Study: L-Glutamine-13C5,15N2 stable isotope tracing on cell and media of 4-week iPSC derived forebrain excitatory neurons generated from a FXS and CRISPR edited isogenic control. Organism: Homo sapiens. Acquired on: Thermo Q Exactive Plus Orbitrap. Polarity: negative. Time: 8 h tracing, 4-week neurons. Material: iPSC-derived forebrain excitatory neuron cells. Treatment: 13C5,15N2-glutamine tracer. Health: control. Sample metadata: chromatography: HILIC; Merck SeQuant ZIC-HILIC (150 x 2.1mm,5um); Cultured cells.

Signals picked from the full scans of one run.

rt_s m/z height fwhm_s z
951 154.025 1.2e5 27 -
951 96.019 1.2e5 26 -
951 231.063 7.3e4 4 -
954 173.957 9.7e4 9 -
954 262.908 9.3e4 19 -
954 156.942 9.3e4 7 -
954 199.098 8.8e4 7 -
956 246.930 1.9e5 48 -
956 99.055 1.1e5 17 -
956 185.057 9.9e4 7 -
956 170.996 9.2e4 22 -
956 203.068 9.0e4 6 -
956 299.090 8.1e4 4 -
956 284.090 7.4e4 4 -
956 229.092 7.3e4 7 -
956 241.121 7.2e4 4 -
956 222.915 6.6e4 7 -
957 73.016 2.5e5 23 -
957 213.186 1.2e5 10 -
957 117.074 9.4e4 7 -
957 236.870 6.9e4 4 -
957 328.879 6.6e4 9 -
958 101.034 1.3e5 23 -
958 102.018 9.0e4 16 -
958 156.066 8.3e4 6 -
958 268.121 5.6e4 4 -
960 190.081 1.3e5 43 -
960 212.075 1.1e5 35 -
961 249.099 7.8e4 7 -
961 222.088 6.3e4 4 -
961 265.095 5.9e4 4 -
963 162.041 8.6e4 7 -
964 201.041 2.0e5 30 -
964 138.019 1.4e5 17 -
964 219.052 1.1e5 9 -
964 208.062 9.5e4 7 -
964 128.071 9.5e4 9 -
964 124.059 9.0e4 7 -
964 173.957 8.9e4 12 -
964 125.023 8.4e4 10 -
964 189.089 8.1e4 7 -
964 290.090 7.0e4 4 -
964 232.120 6.3e4 4 -
968 174.049 9.1e4 6 -
968 140.965 8.8e4 7 -
968 268.085 6.8e4 4 -
970 146.024 1.4e5 497 -
970 93.000 8.0e4 19 -
970 194.093 6.5e4 6 -
971 242.873 8.1e4 4 -
973 131.060 1.3e5 16 -
973 227.057 7.5e4 4 -
974 198.041 1.5e5 39 -
974 171.030 1.5e5 9 -
974 195.052 1.5e5 60 -
974 190.081 1.2e5 7 -
974 243.089 1.1e5 6 -
974 199.098 1.1e5 12 -
974 148.070 1.0e5 9 -
974 241.073 8.3e4 4 -
974 179.093 8.3e4 6 -
974 326.137 7.7e4 4 -
974 242.080 7.7e4 4 -
974 236.870 6.9e4 7 -
976 286.923 1.1e5 37 -
976 237.063 7.5e4 4 -
976 232.120 7.2e4 4 -
976 237.099 6.7e4 7 -
977 213.186 1.1e5 17 -
977 99.924 1.0e5 7 -
979 244.906 1.2e5 35 -
979 101.034 1.1e5 7 -
979 224.068 5.7e4 4 -
980 163.025 1.5e5 6 -
980 204.077 1.5e5 46 -
980 247.084 1.2e5 4 -
980 170.071 1.2e5 10 -
980 199.098 1.2e5 9 -
980 243.064 1.1e5 4 -
980 88.003 1.1e5 7 -
980 268.084 9.1e4 4 -
980 241.121 8.1e4 4 -
981 273.883 9.6e4 10 -
981 310.878 9.3e4 19 -
981 350.870 8.0e4 19 -
983 416.842 8.8e4 12 -
983 352.894 7.9e4 32 -
984 234.099 2.3e5 7 -
984 254.069 1.1e5 4 -
984 234.063 1.0e5 6 -
984 248.115 9.4e4 6 -
984 245.068 8.9e4 4 -
984 271.132 8.7e4 4 -
986 344.877 6.2e4 6 -
987 225.078 9.2e4 4 -
